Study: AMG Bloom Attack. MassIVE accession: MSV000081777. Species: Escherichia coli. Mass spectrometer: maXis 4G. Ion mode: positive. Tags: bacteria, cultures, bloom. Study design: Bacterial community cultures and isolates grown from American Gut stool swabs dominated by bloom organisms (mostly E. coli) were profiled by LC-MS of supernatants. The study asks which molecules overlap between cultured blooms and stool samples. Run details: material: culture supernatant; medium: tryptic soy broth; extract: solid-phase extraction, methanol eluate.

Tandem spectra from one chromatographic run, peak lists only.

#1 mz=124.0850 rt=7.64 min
116.9737 7
124.0855 100

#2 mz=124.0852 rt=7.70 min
95.0489 7
95.0846 5
106.0702 4
115.9554 4
116.9675 4
124.0858 100

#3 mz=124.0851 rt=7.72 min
82.9268 5
106.0721 9
115.9644 7
124.0854 100

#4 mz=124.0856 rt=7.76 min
83.0592 11
124.0843 100

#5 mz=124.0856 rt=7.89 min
83.0564 19
97.0850 8
124.0838 100

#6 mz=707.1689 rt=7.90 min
225.0410 5
287.0038 6
299.0652 9
355.0681 6
357.0656 6
371.1001 9
373.0956 8
374.1014 5
447.1146 5
707.1673 100

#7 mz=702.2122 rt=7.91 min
223.0625 66
225.0424 87
226.0415 27
283.0253 30
285.0080 38
297.0802 31
299.0621 81
355.0699 49
371.1002 100
445.1208 48

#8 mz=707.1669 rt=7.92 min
223.0638 8
225.0462 10
299.0580 8
300.0618 7
355.0712 9
371.0899 11
373.0933 10
430.0887 7
431.0901 6
707.1693 100

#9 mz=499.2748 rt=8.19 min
121.0143 6
129.1071 6
162.9066 8
184.8942 7
211.1404 7
224.0910 6
290.8374 6
496.8322 6
497.2796 9
499.2728 100

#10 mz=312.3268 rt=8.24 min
82.9441 6
201.1469 9
242.8471 6
255.2041 7
256.0097 9
267.1002 7
269.3079 10
301.1341 8
310.3078 14
312.3268 100

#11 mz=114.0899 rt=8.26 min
74.9347 12
90.0005 6
98.9031 4
114.0900 100

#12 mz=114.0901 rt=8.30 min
92.9466 12
102.0068 6
102.9429 9
114.0889 100

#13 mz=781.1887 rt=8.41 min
223.0631 12
225.0444 16
355.0666 9
356.0733 10
371.1019 18
372.0998 16
373.1018 17
430.0774 9
447.1161 18
781.1886 100

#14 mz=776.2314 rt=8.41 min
149.0425 31
223.0612 39
225.0439 65
285.0138 38
299.0644 46
355.0659 74
359.0263 33
371.0992 100
372.1016 34
445.1155 44

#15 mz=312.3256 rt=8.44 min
135.1173 8
144.0753 9
145.0296 9
152.0791 6
158.9751 6
200.1579 7
226.0122 7
245.1013 8
310.3174 11
312.3299 100

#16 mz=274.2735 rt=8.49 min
84.0765 12
88.0748 14
133.9846 10
134.0773 8
168.0662 11
181.0888 9
217.0984 9
259.0846 5
274.2702 100

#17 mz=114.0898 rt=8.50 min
79.0498 6
99.0004 5
100.0075 2
102.0091 4
114.0887 100

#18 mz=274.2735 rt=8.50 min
106.0869 12
120.0806 10
142.1259 10
175.0965 17
200.1266 12
230.1004 13
244.1672 11
256.2657 18
259.1412 10
274.2771 100

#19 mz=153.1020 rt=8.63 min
91.0588 11
109.0723 15
110.0557 9
123.0909 9
133.9288 12
135.0915 31
153.0995 100

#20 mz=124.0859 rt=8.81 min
83.0603 11
124.0854 100

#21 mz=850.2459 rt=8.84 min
223.0619 23
225.0425 28
285.0103 25
299.0595 42
355.0699 37
356.0699 17
371.0981 100
372.1015 38
429.0882 21
445.1194 36

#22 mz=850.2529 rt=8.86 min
223.0634 47
225.0413 38
281.0512 33
285.0092 62
299.0631 70
355.0664 79
359.0273 41
371.1009 100
372.1018 40
429.0868 33

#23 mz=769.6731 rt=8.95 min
164.9803 11
178.9976 22
180.9805 21
194.9937 32
197.0092 32
198.9931 18
213.0052 41
214.9873 32
229.0030 32
769.6741 100

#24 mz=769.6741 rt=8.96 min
164.9842 17
178.9970 13
180.9827 14
194.9961 24
197.0094 21
210.9881 11
213.0067 30
214.9862 13
228.9998 20
769.6768 100

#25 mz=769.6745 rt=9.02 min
164.9841 18
178.9995 21
180.9785 18
194.9956 37
197.0100 67
198.9888 31
213.0052 43
229.0011 33
247.0063 16
769.6763 100

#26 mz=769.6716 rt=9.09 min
179.0009 32
180.9801 23
194.9940 47
197.0102 32
198.9888 12
210.9884 13
213.0062 40
214.0085 14
228.9999 18
769.6728 100

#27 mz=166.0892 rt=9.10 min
86.0594 5
120.0795 100
121.0817 13
124.0834 43
125.0784 10
131.0492 7
134.8847 4
137.1235 7
138.0789 8
147.0954 8

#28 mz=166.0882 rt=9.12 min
81.0401 10
95.0581 24
113.0753 17
120.0793 100
122.0851 12
124.0849 94
125.0733 15
126.0608 9
150.0670 14
166.0895 97

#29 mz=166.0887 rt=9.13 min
84.0426 8
95.0588 15
107.0505 15
108.0561 8
120.0790 100
121.0821 9
123.0872 10
124.0863 68
139.0910 9
166.0923 93

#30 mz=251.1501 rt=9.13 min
156.1783 10
166.0629 8
193.0826 10
194.1981 10
205.1433 12
211.1462 10
234.1224 9
239.7974 12
249.1588 9
251.1464 100

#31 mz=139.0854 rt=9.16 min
79.0197 5
94.0650 12
96.0423 14
108.0665 8
111.0745 11
121.0383 9
139.0837 100

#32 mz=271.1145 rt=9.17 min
86.0959 18
88.0745 8
109.0771 17
156.1017 14
158.1793 10
173.0850 9
211.1434 23
229.1342 11
254.1483 10
271.1164 100

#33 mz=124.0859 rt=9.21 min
83.0585 8
124.0858 100

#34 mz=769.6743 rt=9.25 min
179.0047 14
180.9784 12
194.9976 31
197.0119 27
198.9925 21
213.0074 40
214.9867 26
229.0000 26
230.0037 14
769.6749 100

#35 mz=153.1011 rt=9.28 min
106.0649 8
107.0592 8
110.0347 7
110.0550 8
110.0689 16
112.1151 4
124.0648 11
124.0988 8
134.0673 7
153.0999 100

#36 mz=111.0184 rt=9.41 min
78.9973 34
82.9365 32
88.0017 86
92.9345 25
97.0084 100
106.0108 85
109.0181 22

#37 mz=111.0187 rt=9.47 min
78.9958 13
88.0087 25
89.0001 17
96.0098 13
97.0080 100
98.0040 24
106.0122 77
107.0112 24
109.0183 16

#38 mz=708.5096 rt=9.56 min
327.0794 36
383.1406 35
439.2013 43
440.2120 31
495.2655 100
496.2703 19
551.3237 23
607.3901 41
663.4561 89
664.4605 45

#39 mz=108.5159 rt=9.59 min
108.0453 60
108.0816 100

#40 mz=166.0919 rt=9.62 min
83.0601 19
120.0773 89
121.0767 36
123.0709 35
124.0847 100
125.0688 23
125.0965 20
138.0862 23
140.1230 42
149.0703 24

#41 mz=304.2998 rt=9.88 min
80.0458 52
84.0781 55
91.0545 95
200.0989 55
217.0779 40
223.0968 64
231.0890 43
249.8827 50
285.2046 69
302.3006 100

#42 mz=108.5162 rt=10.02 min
77.9987 13
87.0020 57
88.0028 50
96.0091 55
97.0061 77
98.0116 31
100.0132 14
105.0134 24
106.0132 100
107.0134 26

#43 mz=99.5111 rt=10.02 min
78.9974 6
88.0032 35
89.0001 7
97.0081 100
98.0063 22

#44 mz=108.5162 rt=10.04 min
77.9977 9
86.0048 9
87.0023 92
88.0028 15
95.0106 5
96.0083 100
97.0078 38
98.0099 22
105.0126 12
106.0126 22

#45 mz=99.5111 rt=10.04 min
87.0012 6
88.0026 44
89.0006 4
96.0089 5
97.0080 100
98.0061 25

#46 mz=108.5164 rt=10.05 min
77.9978 6
86.0049 7
87.0029 100
95.0108 6
96.0077 55
97.0101 5
98.0111 5
105.0123 6
106.0144 4

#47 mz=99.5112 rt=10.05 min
77.9978 6
78.9970 12
87.0032 54
88.0022 15
88.0219 6
89.0011 5
90.9464 5
96.0075 37
97.0079 100
98.0067 23

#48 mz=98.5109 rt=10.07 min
77.9971 12
86.0051 4
87.0030 100
88.0038 7
95.0108 6
96.0079 82
97.0077 16

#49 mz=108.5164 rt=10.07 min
77.9975 10
86.0049 8
87.0029 100
95.0106 11
96.0081 90
99.9480 3
105.0127 8

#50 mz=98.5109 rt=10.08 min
77.9968 7
86.0046 3
87.0027 100
88.0024 5
96.0080 77
97.0084 8

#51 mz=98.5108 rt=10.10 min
77.9970 8
86.0043 5
87.0030 100
90.9466 3
96.0081 75
97.0085 5

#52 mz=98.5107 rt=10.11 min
77.9973 7
86.0053 4
87.0027 100
88.0039 4
90.9454 5
96.0079 95
97.0073 6

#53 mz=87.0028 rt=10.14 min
84.0120 35
85.0070 27
87.0013 100

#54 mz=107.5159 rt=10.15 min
76.9979 10
86.0054 100
87.0031 39
88.9522 5
90.9483 14
93.0176 28
95.0105 99
96.0060 13
105.0127 15

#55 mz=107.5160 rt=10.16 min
77.0012 14
81.9980 4
86.0050 49
88.9100 5
88.9310 16
95.0102 100
96.0082 14
97.9517 6
104.0160 25

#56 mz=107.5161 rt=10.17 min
79.0004 7
86.0049 100
87.0009 30
88.0126 9
93.0195 21
95.0097 52
96.0102 22
99.0221 8
100.9887 6
104.0159 7

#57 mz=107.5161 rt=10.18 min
81.9995 20
85.0053 21
86.0054 100
87.0012 34
90.9456 13
93.0182 40
94.9881 9
95.0097 96
96.0080 17
104.0146 16

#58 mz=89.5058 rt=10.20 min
77.9967 6
87.0026 100

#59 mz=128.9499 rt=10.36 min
84.9563 9
86.0143 7
88.9514 10
88.9797 9
106.9453 6
110.9087 9
113.9619 9
118.9625 6
126.0344 8
128.9517 100

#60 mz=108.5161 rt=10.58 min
86.0030 11
87.0027 100
95.0076 12
96.0077 66
99.9476 4
105.0135 4

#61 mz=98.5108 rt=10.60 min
74.9366 9
87.0040 82
96.0090 100
97.0059 10

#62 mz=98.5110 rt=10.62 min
79.0171 4
87.0033 100
96.0085 74

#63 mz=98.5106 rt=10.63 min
78.0005 18
81.0647 9
86.0081 9
87.0034 100
87.1038 12
96.0080 98

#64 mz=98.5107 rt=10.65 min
77.9976 20
87.0033 100
96.0093 24

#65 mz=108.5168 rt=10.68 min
86.0060 27
87.0031 100
95.0108 9
96.0093 96
105.0124 34

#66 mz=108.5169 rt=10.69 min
77.9973 8
80.0489 4
86.0067 11
87.0025 100
96.0077 42
96.0586 4
98.0141 8
98.0409 5
105.0158 7

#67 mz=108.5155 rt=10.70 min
77.0008 7
82.9935 20
86.0034 13
87.0034 100
94.0114 9
95.0112 17
96.0088 67
99.0140 11
99.9439 8
105.0138 8

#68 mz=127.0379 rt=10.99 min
84.9579 39
102.9641 5
108.0435 7
109.0265 7
116.9675 5
117.0107 5
118.0374 5
118.9696 6
125.0711 7
127.0367 100

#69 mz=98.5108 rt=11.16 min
77.9987 19
79.0170 22
87.0022 69
87.1215 10
90.9466 9
96.0069 100

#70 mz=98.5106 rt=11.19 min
77.9986 13
87.0018 97
87.1028 6
88.0080 18
90.9417 10
96.0075 100

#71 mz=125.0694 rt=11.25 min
82.0575 8
84.9565 20
97.0477 6
97.0800 10
102.9738 8
120.9782 17
125.0691 100

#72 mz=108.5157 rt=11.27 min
77.9997 18
87.0031 100
95.0068 9
95.0180 16
96.0085 55
99.9495 10
105.0102 8

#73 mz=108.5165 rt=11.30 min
87.0020 100
92.9880 8
93.0276 5
96.0078 87
99.9460 9
104.0318 8
104.9902 7
105.0132 12

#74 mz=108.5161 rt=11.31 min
77.9954 13
80.0490 9
87.0029 72
96.0087 100
99.9477 8
100.0111 10
105.0161 11

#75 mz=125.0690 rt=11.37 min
78.9965 12
84.9562 8
95.0187 10
95.0558 9
97.0767 7
98.0787 17
109.0268 16
116.0020 9
125.0695 100

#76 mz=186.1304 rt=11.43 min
75.0252 26
105.9358 26
117.0645 24
120.9607 22
129.0802 22
161.0662 28
163.1135 100
170.0764 24
172.0293 24
181.9547 36

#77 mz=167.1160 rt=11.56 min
84.9546 13
124.0802 11
124.1121 12
132.0450 15
137.1071 10
139.1176 24
141.1030 12
148.0400 13
161.0689 14
167.1178 100

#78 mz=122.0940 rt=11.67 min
105.0680 100
106.0779 13
113.9640 7

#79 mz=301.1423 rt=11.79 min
119.0719 12
123.1146 13
147.1119 11
151.1492 14
156.0798 11
212.2319 12
245.0801 9
273.0852 9
282.1371 10
301.1416 100

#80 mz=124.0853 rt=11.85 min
79.0519 18
106.0700 8
124.0871 100

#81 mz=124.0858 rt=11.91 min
107.0588 4
124.0864 100

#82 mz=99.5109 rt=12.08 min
79.9976 11
87.0035 6
87.9816 8
88.0049 37
88.0364 5
88.1009 8
92.9476 17
93.0885 9
97.0081 100
98.0052 9

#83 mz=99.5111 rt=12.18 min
78.9980 13
79.0141 17
87.0030 11
87.9995 13
88.0230 23
96.0036 6
97.0077 100
98.0084 6

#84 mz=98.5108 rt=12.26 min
77.9983 11
87.0029 100
87.1001 7
88.0012 5
88.0207 12
88.9458 5
90.9447 9
95.0112 4
96.0077 72
97.0052 9

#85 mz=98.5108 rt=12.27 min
75.0041 5
77.9978 9
79.0181 3
87.0028 100
88.0032 6
90.9450 5
95.0150 4
96.0070 64

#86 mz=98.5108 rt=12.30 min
77.9992 12
84.9704 6
86.0043 12
87.0031 100
88.0022 7
88.0234 11
90.9411 5
93.0267 4
96.0086 96
97.0098 6

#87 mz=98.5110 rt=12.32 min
74.9393 7
77.9996 8
86.0047 6
87.0025 100
88.0179 9
90.9451 3
96.0085 54
97.0051 5

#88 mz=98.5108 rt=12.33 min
87.0029 100
88.0248 19
89.0005 9
90.9443 7
95.0501 3
95.8686 6
96.0088 89
97.0075 22

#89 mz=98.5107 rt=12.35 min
77.9971 14
79.0179 7
86.0058 6
87.0018 100
87.9990 8
88.0226 9
90.9447 10
95.0098 10
96.0066 39
97.0093 21

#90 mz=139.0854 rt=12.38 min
96.0740 11
109.0727 8
110.0816 5
121.0656 10
122.0798 6
131.9334 11
139.0842 100

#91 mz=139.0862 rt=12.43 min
90.9470 6
109.0752 19
113.9630 6
116.9713 6
118.9736 6
121.0726 22
139.0834 100

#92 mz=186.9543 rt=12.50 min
130.0629 31
143.0595 31
152.0641 58
160.0639 31
161.0697 28
164.0640 33
164.2133 36
173.0817 54
181.9480 100
184.0851 34

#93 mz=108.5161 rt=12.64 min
81.0304 6
82.9961 10
86.0050 30
87.0029 100
90.9030 12
90.9460 15
95.0094 35
96.0072 84
98.9767 9
105.0170 22

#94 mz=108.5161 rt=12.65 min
77.9986 12
82.9981 5
87.0027 100
95.0107 8
96.0088 31
97.0225 7
97.9254 4
105.0132 5

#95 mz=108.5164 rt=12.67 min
77.9996 11
87.0040 100
90.9036 8
95.0103 26
96.0095 63
97.0412 11
99.9441 7

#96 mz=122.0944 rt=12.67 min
99.9428 9
100.9412 9
105.0669 100

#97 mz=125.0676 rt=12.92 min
81.0657 11
84.0817 9
84.9587 22
102.9706 12
109.0270 10
110.0307 12
112.0391 20
125.0684 100

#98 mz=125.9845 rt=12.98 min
84.9544 100
97.0281 33
97.0673 26
109.0314 40
120.9745 29
